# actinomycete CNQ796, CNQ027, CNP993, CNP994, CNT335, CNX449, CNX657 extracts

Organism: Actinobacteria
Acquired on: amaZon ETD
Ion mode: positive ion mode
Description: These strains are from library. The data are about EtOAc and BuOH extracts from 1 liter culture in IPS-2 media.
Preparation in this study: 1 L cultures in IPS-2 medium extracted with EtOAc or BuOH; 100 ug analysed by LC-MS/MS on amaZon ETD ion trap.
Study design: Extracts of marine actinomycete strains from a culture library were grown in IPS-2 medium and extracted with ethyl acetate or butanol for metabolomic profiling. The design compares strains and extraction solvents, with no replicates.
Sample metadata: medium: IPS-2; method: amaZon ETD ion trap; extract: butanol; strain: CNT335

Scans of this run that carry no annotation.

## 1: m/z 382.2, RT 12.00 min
over 50%: m/z 336.2	363.1	364.1	365.0
15 to 50%: m/z 267.3	282.5	311.1	335.2	337.2	342.1	344.0	345.1	350.4	353.1	357.3	365.2	366.2	367.2

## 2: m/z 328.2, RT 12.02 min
over 50%: m/z 283.2	286.1	309.2	310.1	311.2
15 to 50%: m/z 197.3	227.2	281.2	282.2	287.0	287.9	292.2	301.0	304.1	305.1	312.1	317.6	328.5

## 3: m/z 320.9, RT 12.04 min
over 50%: m/z 301.2	302.2
15 to 50%: m/z 188.4	245.1	257.2	275.2	285.1	288.1	297.7	303.1	304.2	305.1	313.1
up to 15%: m/z 125.4	219.1	274.1	301.5	318.8

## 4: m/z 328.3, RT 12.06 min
over 50%: m/z 282.2	286.1	309.2	310.1	311.2
15 to 50%: m/z 157.6	171.3	185.4	213.3	281.1	286.9	299.2	304.8	305.9	312.3	313.3	319.8	325.5

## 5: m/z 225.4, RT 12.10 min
over 50%: m/z 185.2	197.3	207.3
15 to 50%: m/z 108.0	167.1	179.9	183.1	187.1	198.2	201.0	202.2	203.0	206.3	207.7	208.0	209.3	209.5	217.0

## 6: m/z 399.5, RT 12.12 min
over 50%: m/z 266.2	381.2
15 to 50%: m/z 266.4	286.1	347.1	353.3	354.2	356.0	363.0	380.1	382.2	383.2
up to 15%: m/z 267.2	284.2	337.2	340.1	373.3	380.6

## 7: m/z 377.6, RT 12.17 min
over 50%: m/z 185.3	213.3	261.2	359.1	360.1	361.2
15 to 50%: m/z 219.2	233.3	245.2	247.2	259.1	261.5	262.2	315.1	325.1	333.2	343.2	358.1

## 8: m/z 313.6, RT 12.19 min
over 50%: m/z 267.1	292.1	294.2	295.2	296.1	297.1	303.1
15 to 50%: m/z 120.6	248.2	252.7	254.9	268.0	271.0	279.1	286.2	287.1	290.1	291.1

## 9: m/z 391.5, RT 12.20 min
over 50%: m/z 149.3	279.2	372.2	373.2	374.2	375.1	382.7
15 to 50%: m/z 271.1	330.2	344.2	346.1	347.3	348.6	350.3	353.6	368.8	379.1	381.7

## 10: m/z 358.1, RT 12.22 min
over 50%: m/z 199.3	227.3
15 to 50%: m/z 227.5	228.3	339.2	340.1	341.1
up to 15%: m/z 243.2	267.2	302.7	311.2	313.2	314.3	331.0	337.7	341.5	347.7	349.3

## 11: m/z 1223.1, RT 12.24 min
over 50%: m/z 1223.0
15 to 50%: m/z 1040.1	1223.3
up to 15%: m/z 716.1	858.1	878.1	1040.4

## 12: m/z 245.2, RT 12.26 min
over 50%: m/z 217.2	229.2
15 to 50%: m/z 120.5	199.4	221.0	226.2	227.1	228.1
up to 15%: m/z 131.1	131.6	159.3	169.3	188.9	198.3	201.4	205.3	214.3	221.9

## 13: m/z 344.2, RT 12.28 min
over 50%: m/z 213.3
15 to 50%: m/z 185.3	325.1	326.1
up to 15%: m/z 185.5	213.6	214.2	227.2	283.2	284.1	289.5	298.3	310.1	315.2	321.0	321.9	327.2	327.6

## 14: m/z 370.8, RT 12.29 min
over 50%: m/z 334.1	352.1
15 to 50%: m/z 334.3	335.1	336.0	351.2	353.1	354.2	355.1
up to 15%: m/z 241.2	290.1	298.1	306.2	316.1	323.1	324.1	337.1	339.2

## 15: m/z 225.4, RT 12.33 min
over 50%: m/z 187.1	209.2
15 to 50%: m/z 180.3	182.2	183.2	185.1	196.2	197.3	200.0	201.2	205.2	206.2	207.3	208.0	216.8
up to 15%: m/z 181.3	198.2	210.7

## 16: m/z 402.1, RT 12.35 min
over 50%: m/z 347.2	383.1	385.1
15 to 50%: m/z 321.2	342.4	357.3	365.3	368.3	382.2	384.1	386.1	389.0
up to 15%: m/z 270.3	325.8	348.1	379.6	391.7	392.1

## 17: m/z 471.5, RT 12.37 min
over 50%: m/z 435.3	453.3
15 to 50%: m/z 299.4	436.3	452.3	454.2
up to 15%: m/z 300.2	341.2	355.2	424.2	429.4	435.5	437.2	443.2	449.4	453.6	454.4	460.7

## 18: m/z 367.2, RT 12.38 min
over 50%: m/z 349.1	350.2	358.3
15 to 50%: m/z 201.2	203.8	237.2	265.1	292.1	305.2	321.1	322.2	324.2	328.0	339.2	348.2	349.4	350.6	357.7

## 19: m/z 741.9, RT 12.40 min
over 50%: m/z 299.1	503.1
15 to 50%: m/z 301.0	359.1	367.1	429.1	491.4	521.3	533.1	550.3	666.1	669.8	723.3	723.9	728.7	729.0	730.9
up to 15%: m/z 566.0

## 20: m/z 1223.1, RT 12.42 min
over 50%: m/z 1222.9
15 to 50%: m/z 1040.1	1223.2
up to 15%: m/z 716.0	878.1	1040.4	1041.1

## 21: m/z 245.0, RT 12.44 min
over 50%: m/z 217.2
15 to 50%: m/z 120.6	198.1	220.8	223.1	225.2	226.2	227.2	228.0	234.4
up to 15%: m/z 121.4	185.3	203.0	208.4	210.2	218.3	229.2	238.1

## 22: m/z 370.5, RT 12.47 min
over 50%: m/z 334.1
15 to 50%: m/z 336.2	352.1	353.2
up to 15%: m/z 253.3	288.1	290.1	306.1	316.1	324.1	325.2	334.4	335.1	351.0	352.4	354.2	355.1	361.6

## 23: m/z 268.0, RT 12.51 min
over 50%: m/z 136.5	233.2	249.2	251.3	252.1
15 to 50%: m/z 137.5	152.5	155.3	200.3	221.2	222.2	225.2	226.2	239.3	249.6	250.2	251.5	262.0

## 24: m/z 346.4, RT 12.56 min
over 50%: m/z 327.2	328.2
15 to 50%: m/z 186.4	213.2	214.4	215.2	240.1	273.2	285.1	301.3	319.1	323.8	327.5	329.1	329.4	330.1	331.0	337.0

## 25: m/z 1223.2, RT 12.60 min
over 50%: m/z 1222.9
15 to 50%: m/z 1040.1	1223.2
up to 15%: m/z 575.0	715.9	716.9	878.1	878.3	879.1	1041.1

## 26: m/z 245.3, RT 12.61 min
over 50%: m/z 217.2	226.3
15 to 50%: m/z 120.5	174.4	197.4	198.3	201.2	205.2	218.6	227.2	229.2	234.6
up to 15%: m/z 136.5	156.5	159.3	184.0	200.1	223.5

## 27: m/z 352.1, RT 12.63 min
over 50%: m/z 329.4
15 to 50%: m/z 330.3	334.1	335.2
up to 15%: m/z 203.4	231.3	249.6	288.0	307.2	316.8	331.1	332.2	333.1	334.5	338.9	341.6	342.6	345.5

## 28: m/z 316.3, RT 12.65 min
over 50%: m/z 297.1	298.1	299.2
15 to 50%: m/z 157.5	185.3	205.2	233.4	257.2	270.2	271.1	277.1	279.2	283.2	284.3	285.1	287.2	288.9	305.6

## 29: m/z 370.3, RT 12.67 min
over 50%: m/z 334.1
15 to 50%: m/z 288.1	290.1	335.1	336.1	352.1
up to 15%: m/z 298.2	306.2	308.2	317.1	324.1	328.1	334.3	351.3	353.0	354.2	355.0	362.2

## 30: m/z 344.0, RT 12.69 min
over 50%: m/z 185.4	213.3
15 to 50%: m/z 213.5	214.3	227.3	281.2	284.2	296.2	299.2	310.0	315.1	319.2	324.1	325.1	326.3	327.1
up to 15%: m/z 327.4	328.3

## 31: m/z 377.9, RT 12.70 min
over 50%: m/z 213.3	261.3	360.2
15 to 50%: m/z 185.4	217.3	219.2	233.2	245.2	247.2	311.2	345.1	346.2	347.2	358.2	359.2	361.1	361.6	369.6

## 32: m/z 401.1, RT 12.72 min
over 50%: m/z 347.2	382.2	383.1
15 to 50%: m/z 284.3	321.2	381.2	383.4	384.1	385.1	392.6
up to 15%: m/z 265.9	286.2	352.0	355.2	357.1	358.2	368.4	392.0

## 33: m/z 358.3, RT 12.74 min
over 50%: m/z 227.3
15 to 50%: m/z 199.3	339.1	340.1	341.1	342.2
up to 15%: m/z 199.5	227.6	228.3	248.4	285.2	293.0	295.3	312.2	313.3	327.1	336.9	348.6

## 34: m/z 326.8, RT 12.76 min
over 50%: m/z 286.0	307.2	308.2	310.2
15 to 50%: m/z 254.6	268.1	279.2	280.1	281.2	282.1	285.2	286.9	294.2	297.2	308.4	309.1	309.3	317.1

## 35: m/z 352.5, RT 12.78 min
over 50%: m/z 329.4
15 to 50%: m/z 330.4	335.2
up to 15%: m/z 145.9	291.2	305.2	307.0	309.2	315.6	321.2	329.6	331.0	331.5	333.2	333.6	334.1	336.0	343.0

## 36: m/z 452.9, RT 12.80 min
over 50%: m/z 435.3
15 to 50%: m/z 433.2	436.2
up to 15%: m/z 299.3	336.2	406.2	408.2	409.1	415.2	416.0	419.1	434.2	435.6	437.2	440.1	441.8	442.1	444.9

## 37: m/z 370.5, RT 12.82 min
over 50%: m/z 334.1
15 to 50%: m/z 336.0	351.2	352.1
up to 15%: m/z 280.1	288.2	290.1	298.2	306.1	315.9	324.2	326.2	335.1	352.4	353.1	354.2	354.6	355.0

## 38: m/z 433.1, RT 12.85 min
over 50%: m/z 413.4	414.3	415.2
15 to 50%: m/z 299.2	301.2	318.2	385.3	395.4	404.2	416.2	417.2	418.4
up to 15%: m/z 302.2	320.9	388.5	389.1	397.0	421.2

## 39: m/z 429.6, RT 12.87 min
over 50%: m/z 410.2	411.3	413.4
15 to 50%: m/z 298.2	359.1	392.7	393.3	395.3	411.6	412.1	422.2
up to 15%: m/z 231.4	297.3	299.2	319.0	369.2	384.3	401.3

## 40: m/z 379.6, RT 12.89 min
over 50%: m/z 213.3	247.2	360.2	362.2
15 to 50%: m/z 164.1	185.4	213.6	219.1	219.5	248.2	261.2	307.1	312.8	345.1	356.1	361.1	363.1	368.9

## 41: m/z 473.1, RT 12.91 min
over 50%: m/z 453.2
15 to 50%: m/z 263.2	299.3	360.2	435.3	436.3	454.2	455.2
up to 15%: m/z 300.3	315.3	341.3	342.3	411.3	432.8	436.7	437.3	456.2	457.1

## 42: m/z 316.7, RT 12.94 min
over 50%: m/z 297.2	298.1	299.2
15 to 50%: m/z 185.4	199.4	272.1	294.0	300.2	301.1
up to 15%: m/z 268.0	269.1	270.3	271.1	279.3	295.0	299.4	301.6	306.6

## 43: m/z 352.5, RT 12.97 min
over 50%: m/z 329.3
15 to 50%: m/z 330.3	335.2
up to 15%: m/z 288.2	291.2	301.5	305.0	307.2	309.3	321.2	322.3	329.7	330.7	331.4	333.3	334.1	336.2	337.1

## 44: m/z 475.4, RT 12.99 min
over 50%: m/z 263.2	360.2
15 to 50%: m/z 315.3	361.2	431.2	455.8	456.2	457.3	458.2	459.2
up to 15%: m/z 211.3	247.3	264.2	265.2	343.3	362.2	439.4	460.4

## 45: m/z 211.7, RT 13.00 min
over 50%: m/z 173.1	181.3
15 to 50%: m/z 116.4	124.3	135.5	141.4	149.5	153.4	165.3	168.5	170.2	183.3	185.3	192.3	193.1	194.1	195.2	196.9

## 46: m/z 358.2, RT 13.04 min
over 50%: m/z 199.3	227.3	339.1	341.2
15 to 50%: m/z 227.5	246.2	299.2	313.3	320.0	333.1	340.2
up to 15%: m/z 243.1	285.2	293.2	312.1	329.8	341.5	342.1

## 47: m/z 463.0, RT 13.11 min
over 50%: m/z 263.2	330.2	434.0	443.3	444.1	445.3	446.2	452.2	452.6
15 to 50%: m/z 265.3	348.2	417.4	419.2	428.2	444.5	447.2	450.8	456.3

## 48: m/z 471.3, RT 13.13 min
over 50%: m/z 435.3	453.2
15 to 50%: m/z 299.3	436.3	454.3	455.2
up to 15%: m/z 300.2	341.2	356.2	427.2	428.8	435.5	437.1	449.1	451.9	453.5	454.5	455.6

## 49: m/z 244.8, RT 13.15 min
over 50%: m/z 120.6	187.3	217.2	225.2	226.2	227.1	234.7	235.3
15 to 50%: m/z 173.6	175.1	187.6	199.4	200.1	201.3	205.5	211.1	228.7	237.6

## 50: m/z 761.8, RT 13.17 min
over 50%: m/z 425.1	643.4	707.5	719.1	750.9
15 to 50%: m/z 315.9	655.7	681.3	687.0	694.0	705.0	724.1	726.0	731.2	739.0	742.4	742.5	744.6

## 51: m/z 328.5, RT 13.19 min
over 50%: m/z 311.2
15 to 50%: m/z 210.3	266.1	282.2	283.1	286.1	288.9	300.3	305.0	306.8	309.2	310.2	312.3	313.2	320.2
up to 15%: m/z 281.3	304.4	305.8

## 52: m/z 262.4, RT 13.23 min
over 50%: m/z 217.3	244.1	245.1	253.1
15 to 50%: m/z 103.1	120.5	202.1	222.5	233.1	234.1	235.4	239.2	240.1	243.2	246.2	246.6	247.3	254.1

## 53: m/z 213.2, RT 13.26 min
over 50%: m/z 173.2	194.2	195.2	196.1	203.1
15 to 50%: m/z 126.4	135.4	168.4	172.0	177.6	182.1	197.3	198.0	198.4	213.1
up to 15%: m/z 174.5	181.3	184.4

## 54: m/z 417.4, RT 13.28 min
over 50%: m/z 399.1	400.1	401.1
15 to 50%: m/z 205.2	275.2	300.0	301.3	312.4	313.4	325.9	354.4	377.7	383.2	398.1	398.3	399.4	405.1	406.6

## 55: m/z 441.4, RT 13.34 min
over 50%: m/z 326.2
15 to 50%: m/z 231.3	281.3	312.3	397.2	423.2	424.1
up to 15%: m/z 196.2	213.3	229.2	297.1	326.6	327.2	395.3	396.2	412.3	414.1	422.2

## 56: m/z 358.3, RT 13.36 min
over 50%: m/z 199.3	227.2	340.2	341.2
15 to 50%: m/z 225.2	270.1	284.2	311.2	313.2	329.3	331.1	334.1	339.0	342.1	345.3
up to 15%: m/z 199.5	201.1	227.5

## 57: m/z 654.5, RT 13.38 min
over 50%: m/z 620.1	635.8	636.3	643.9	644.7
15 to 50%: m/z 386.0	528.9	543.1	544.2	556.5	609.8	615.1	617.9	633.2	635.3	637.4	637.9	638.3

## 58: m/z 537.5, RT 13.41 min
over 50%: m/z 421.2	518.2	518.7	519.2	521.2
15 to 50%: m/z 285.3	395.3	423.2	424.3	429.0	451.2	491.2	492.2	500.0	501.2	507.1	517.6	520.2

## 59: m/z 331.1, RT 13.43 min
over 50%: m/z 313.3
15 to 50%: m/z 211.1	213.3	271.1	274.2	286.4	288.6	308.9	311.2	313.5	314.1	314.4	323.1	329.4
up to 15%: m/z 224.5	300.2	312.4	318.3

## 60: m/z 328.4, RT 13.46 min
over 50%: m/z 309.2	310.1	311.2
15 to 50%: m/z 180.2	212.3	265.2	266.8	282.2	283.2	286.1	287.6	297.2	298.8	300.1	309.5	312.1	314.8	320.9

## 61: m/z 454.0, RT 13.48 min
over 50%: m/z 435.3
15 to 50%: m/z 436.2	437.2
up to 15%: m/z 299.2	340.3	372.2	407.2	408.2	409.2	411.6	417.2	418.1	434.2	435.6	436.6	437.5	438.1	438.6

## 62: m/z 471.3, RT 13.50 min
over 50%: m/z 435.3	453.3
15 to 50%: m/z 299.3	436.4	454.2
up to 15%: m/z 243.1	300.4	342.1	356.1	407.1	429.3	434.2	435.6	437.2	451.5	452.2	455.2	460.8

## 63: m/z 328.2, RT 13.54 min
over 50%: m/z 310.1	311.1
15 to 50%: m/z 195.2	209.4	254.8	268.1	273.6	281.2	282.3	283.1	286.1	287.0	295.1	297.2	300.2	304.1	305.2	309.2

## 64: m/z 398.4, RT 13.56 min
over 50%: m/z 266.2
15 to 50%: m/z 267.1	379.3	380.2	381.2	382.0
up to 15%: m/z 182.4	266.4	268.2	281.3	337.1	340.4	346.8	351.2	352.2	353.3	369.4	389.1

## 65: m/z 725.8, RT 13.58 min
over 50%: m/z 685.8
15 to 50%: m/z 524.3	535.4	537.0	545.3	609.5	610.2	621.3	654.0	664.1	673.8	675.6	679.8	687.9	688.6	706.6	707.4	708.3

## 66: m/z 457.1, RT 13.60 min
over 50%: m/z 245.3	326.3	340.3	411.4	437.4	438.2	439.2	440.3
15 to 50%: m/z 213.3	227.3	327.2	401.0	411.7	413.2	415.2	432.6	439.4	441.3

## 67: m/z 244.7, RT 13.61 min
over 50%: m/z 225.2	226.2	227.1	234.8
15 to 50%: m/z 120.6	156.3	157.4	198.3	199.2	200.3	211.6	216.2	217.3	225.4	228.3	230.6	235.8	244.8

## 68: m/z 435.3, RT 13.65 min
over 50%: m/z 416.1	419.2	427.6
15 to 50%: m/z 270.3	273.2	299.3	315.3	375.1	389.2	390.1	391.5	394.2	407.1	417.1	418.1	421.6	425.6	426.6

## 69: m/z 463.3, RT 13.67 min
over 50%: m/z 415.3	444.2	445.2	446.2
15 to 50%: m/z 298.3	316.1	330.2	332.2	348.2	407.2	427.1	432.7	439.6	446.7	447.2	448.2	452.4	453.4

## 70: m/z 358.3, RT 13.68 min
over 50%: m/z 227.3	340.2	341.1
15 to 50%: m/z 199.3	216.1	279.1	283.2	288.0	295.2	297.2	311.1	313.1	336.8	339.1	341.4	342.1	347.7	348.2

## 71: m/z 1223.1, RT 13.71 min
over 50%: m/z 1223.0
15 to 50%: m/z 1040.1
up to 15%: m/z 878.1	1223.3

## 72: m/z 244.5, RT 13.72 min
over 50%: m/z 223.2	225.3	227.1	228.1	234.8
15 to 50%: m/z 111.4	126.4	167.3	187.3	199.3	200.1	209.6	213.5	215.8	217.2	221.1	226.2	231.6

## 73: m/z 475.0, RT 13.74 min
over 50%: m/z 263.2	315.2	360.3
15 to 50%: m/z 213.3	265.2	310.2	342.2	344.2	362.3	428.1	439.2	443.2	455.3	456.2	457.3	458.2	459.2	465.3

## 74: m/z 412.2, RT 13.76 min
over 50%: m/z 219.3	247.2	394.2	395.4
15 to 50%: m/z 248.3	299.2	365.2	366.1	375.1	393.3	393.6	396.2	405.3
up to 15%: m/z 220.3	281.2	373.1	383.2	403.7
